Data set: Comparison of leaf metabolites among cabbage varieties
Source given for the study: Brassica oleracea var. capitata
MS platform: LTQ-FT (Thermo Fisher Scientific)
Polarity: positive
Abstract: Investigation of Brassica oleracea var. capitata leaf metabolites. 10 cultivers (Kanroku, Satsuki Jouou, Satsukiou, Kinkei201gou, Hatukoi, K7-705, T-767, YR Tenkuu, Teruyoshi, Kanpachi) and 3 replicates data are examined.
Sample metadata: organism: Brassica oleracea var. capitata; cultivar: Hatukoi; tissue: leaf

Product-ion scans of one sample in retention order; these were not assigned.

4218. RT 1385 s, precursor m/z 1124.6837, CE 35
994.558 [7], 995.639 [7], 1037.661 [2], 1038.670 [4], 1065.618 [75], 1066.611 [100], 1095.676 [3], 1096.668 [3], 1105.705 [17], 1106.661 [25]

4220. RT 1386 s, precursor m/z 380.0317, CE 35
311.950 [100]

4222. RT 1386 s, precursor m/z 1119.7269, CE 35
569.527 [20], 936.139 [95], 942.095 [67], 957.194 [14], 1076.016 [46], 1101.808 [100]

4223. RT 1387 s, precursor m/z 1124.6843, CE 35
864.630 [2], 994.656 [2], 995.606 [7], 1038.664 [4], 1065.659 [36], 1066.649 [100], 1096.688 [4], 1105.737 [10], 1106.653 [23]

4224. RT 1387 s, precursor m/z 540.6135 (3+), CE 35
285.512 [47], 293.523 [7], 316.162 [25], 318.945 [28], 323.260 [10], 327.024 [78], 349.203 [10], 365.265 [20], 385.018 [13], 402.250 [30], 403.287 [8], 405.442 [94], 427.237 [30], 450.301 [17], 469.081 [17], 484.539 [57], 486.034 [10], 509.802 [8], 511.362 [38], 519.386 [52], 520.290 [34], 522.395 [93], 523.376 [48], 526.050 [36], 626.567 [42], 631.524 [14], 637.534 [21], 681.434 [25], 736.517 [100], 809.257 [40], 841.386 [12]

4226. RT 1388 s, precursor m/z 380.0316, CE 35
311.917 [100]

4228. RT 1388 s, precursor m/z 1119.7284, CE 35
518.198 [31], 575.015 [8], 750.654 [15], 809.195 [20], 862.327 [8], 963.800 [13], 974.690 [18], 1030.907 [56], 1034.900 [76], 1101.700 [100]

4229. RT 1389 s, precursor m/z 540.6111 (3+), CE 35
184.143 [11], 227.171 [6], 316.181 [4], 329.987 [16], 344.417 [6], 363.426 [5], 377.189 [3], 401.153 [6], 402.112 [12], 408.954 [10], 443.365 [11], 478.187 [3], 481.394 [7], 491.106 [27], 496.456 [4], 498.096 [12], 504.350 [15], 512.541 [4], 522.461 [6], 524.969 [11], 554.524 [10], 590.357 [29], 679.923 [8], 736.295 [100], 936.752 [3]

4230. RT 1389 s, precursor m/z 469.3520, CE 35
194.079 [11], 213.211 [8], 262.978 [12], 284.828 [4], 312.702 [5], 320.095 [12], 321.963 [18], 328.285 [6], 333.106 [5], 340.047 [100], 349.913 [5], 351.178 [10], 363.393 [5], 371.119 [7], 373.999 [39], 374.900 [7], 379.110 [45], 414.317 [10], 416.793 [6], 426.770 [7], 433.301 [7], 434.449 [15], 451.293 [26], 452.125 [31], 453.734 [25]

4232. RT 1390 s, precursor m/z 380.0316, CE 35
311.956 [100]

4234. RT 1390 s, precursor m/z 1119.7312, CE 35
542.366 [22], 680.512 [15], 722.836 [18], 751.742 [100], 811.558 [39], 874.437 [97], 991.706 [14], 1054.997 [45], 1101.478 [59]

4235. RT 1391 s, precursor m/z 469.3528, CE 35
157.196 [14], 235.225 [18], 254.977 [16], 287.228 [18], 288.030 [6], 298.971 [11], 306.124 [24], 312.174 [12], 313.061 [22], 320.160 [24], 321.872 [6], 323.319 [6], 327.181 [10], 331.064 [5], 337.326 [24], 339.252 [45], 340.172 [63], 341.291 [4], 345.131 [8], 348.700 [17], 371.110 [8], 387.672 [11], 388.429 [27], 411.285 [39], 413.080 [13], 414.905 [32], 423.108 [29], 432.837 [18], 434.059 [43], 437.045 [20], 451.160 [100], 451.997 [12], 452.724 [18], 454.388 [17], 462.817 [4]

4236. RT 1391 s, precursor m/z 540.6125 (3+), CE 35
169.128 [7], 338.225 [21], 349.703 [22], 375.288 [6], 389.035 [7], 446.251 [5], 459.628 [34], 505.571 [9], 526.074 [26], 648.419 [11], 736.288 [100], 1065.538 [6]

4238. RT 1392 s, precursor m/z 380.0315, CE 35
311.955 [100]

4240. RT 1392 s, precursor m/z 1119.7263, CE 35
499.847 [14], 683.944 [37], 751.295 [65], 774.751 [24], 858.703 [21], 859.315 [60], 874.815 [49], 900.885 [100], 939.216 [11], 1023.460 [54], 1057.811 [25], 1091.607 [36]

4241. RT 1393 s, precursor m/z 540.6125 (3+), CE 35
180.162 [13], 181.118 [6], 184.185 [8], 195.140 [5], 253.320 [6], 296.325 [5], 308.272 [6], 326.036 [8], 336.312 [25], 365.330 [10], 382.063 [22], 407.363 [12], 419.270 [26], 453.620 [18], 457.282 [4], 466.738 [12], 470.359 [26], 471.484 [20], 481.586 [18], 483.223 [11], 494.474 [22], 496.272 [15], 509.542 [100], 511.513 [10], 512.236 [12], 516.544 [18], 518.301 [39], 522.505 [11], 532.096 [45], 662.508 [43], 703.598 [7], 736.389 [18], 784.926 [15], 821.510 [18]

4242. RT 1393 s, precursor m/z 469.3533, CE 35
161.020 [26], 245.190 [33], 249.222 [21], 304.801 [8], 307.241 [56], 319.987 [19], 321.289 [11], 325.040 [16], 329.900 [10], 340.149 [100], 344.076 [8], 353.030 [21], 357.331 [34], 365.172 [14], 368.381 [20], 375.272 [12], 394.152 [17], 396.863 [31], 398.452 [22], 404.374 [9], 411.152 [15], 413.242 [26], 416.026 [64], 419.853 [12], 422.900 [19], 425.217 [13], 426.301 [19], 427.269 [14], 428.391 [10], 433.676 [49], 435.790 [9], 437.243 [34], 451.246 [83], 452.465 [50], 454.044 [16], 460.218 [45]

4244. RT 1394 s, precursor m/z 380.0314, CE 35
311.906 [100]

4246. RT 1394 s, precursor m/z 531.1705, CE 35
175.128 [16], 207.179 [100], 225.166 [3], 291.123 [3], 351.098 [33], 368.980 [95]

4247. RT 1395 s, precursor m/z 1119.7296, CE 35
488.356 [24], 731.607 [63], 754.716 [47], 763.423 [10], 765.023 [44], 836.383 [27], 899.474 [90], 928.801 [29], 939.555 [19], 957.395 [23], 1048.347 [34], 1053.470 [19], 1101.172 [100]

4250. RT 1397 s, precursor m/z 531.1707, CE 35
175.118 [14], 207.079 [98], 291.009 [2], 351.069 [32], 369.022 [100]

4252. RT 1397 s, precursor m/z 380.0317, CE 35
311.963 [100]

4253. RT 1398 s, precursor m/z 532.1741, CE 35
175.087 [9], 176.208 [3], 207.092 [74], 208.146 [60], 292.123 [4], 351.167 [20], 352.059 [36], 369.068 [48], 370.020 [100]

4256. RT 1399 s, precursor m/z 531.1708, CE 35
175.129 [18], 207.072 [94], 225.095 [2], 351.013 [31], 369.009 [100]

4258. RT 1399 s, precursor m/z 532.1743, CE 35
175.126 [11], 176.108 [4], 207.082 [78], 208.148 [63], 291.251 [3], 351.108 [15], 352.081 [31], 369.059 [48], 370.035 [100]

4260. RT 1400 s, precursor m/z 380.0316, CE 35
311.904 [100]

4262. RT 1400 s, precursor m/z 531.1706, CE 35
175.091 [16], 207.072 [96], 225.137 [3], 291.089 [4], 351.082 [29], 369.003 [100]

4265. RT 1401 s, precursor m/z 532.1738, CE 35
175.135 [10], 176.098 [5], 207.106 [79], 208.134 [54], 292.205 [4], 350.982 [11], 352.132 [33], 369.017 [37], 370.072 [100]

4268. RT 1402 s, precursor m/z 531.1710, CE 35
175.162 [14], 207.091 [100], 225.112 [3], 291.171 [2], 350.985 [33], 369.013 [100]

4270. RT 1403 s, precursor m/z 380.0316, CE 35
311.914 [100]

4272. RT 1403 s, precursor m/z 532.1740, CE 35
175.112 [7], 176.130 [5], 207.081 [81], 208.094 [46], 225.123 [2], 351.092 [14], 352.198 [31], 368.986 [34], 370.071 [100], 523.146 [2]

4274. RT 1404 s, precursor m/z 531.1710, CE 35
174.998 [13], 207.102 [100], 225.148 [2], 291.098 [3], 351.118 [35], 368.993 [100]

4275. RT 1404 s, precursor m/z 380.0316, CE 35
311.933 [100]

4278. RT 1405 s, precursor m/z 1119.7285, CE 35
581.073 [12], 625.348 [37], 966.243 [15], 973.491 [13], 981.533 [18], 1008.434 [54], 1067.850 [100], 1087.598 [91], 1090.792 [33], 1101.043 [18]

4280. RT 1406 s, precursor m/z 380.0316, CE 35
311.909 [100]

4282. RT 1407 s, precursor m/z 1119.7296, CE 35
497.448 [67], 878.501 [19], 881.339 [45], 962.363 [16], 1046.350 [16], 1055.719 [37], 1070.905 [100]

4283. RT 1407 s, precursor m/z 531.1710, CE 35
175.156 [13], 207.180 [89], 225.179 [2], 291.117 [5], 351.033 [31], 369.007 [100], 513.168 [3]

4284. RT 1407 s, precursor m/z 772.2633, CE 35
351.075 [29], 352.187 [17], 369.079 [49], 436.350 [26], 450.844 [8], 479.121 [43], 488.548 [13], 506.016 [17], 531.134 [68], 542.566 [97], 543.865 [90], 552.197 [35], 566.603 [9], 575.294 [15], 580.789 [26], 588.991 [16], 609.161 [26], 610.279 [39], 625.241 [26], 630.240 [51], 633.382 [26], 642.364 [57], 654.484 [30], 659.665 [52], 673.539 [38], 674.572 [33], 692.150 [28], 708.490 [23], 736.014 [17], 742.082 [100], 743.454 [5], 745.686 [12], 753.468 [10], 754.146 [31]

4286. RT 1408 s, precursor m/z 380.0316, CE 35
311.951 [100]

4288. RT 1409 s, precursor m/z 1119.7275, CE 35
891.455 [38], 962.363 [100], 963.321 [20], 1101.838 [33]
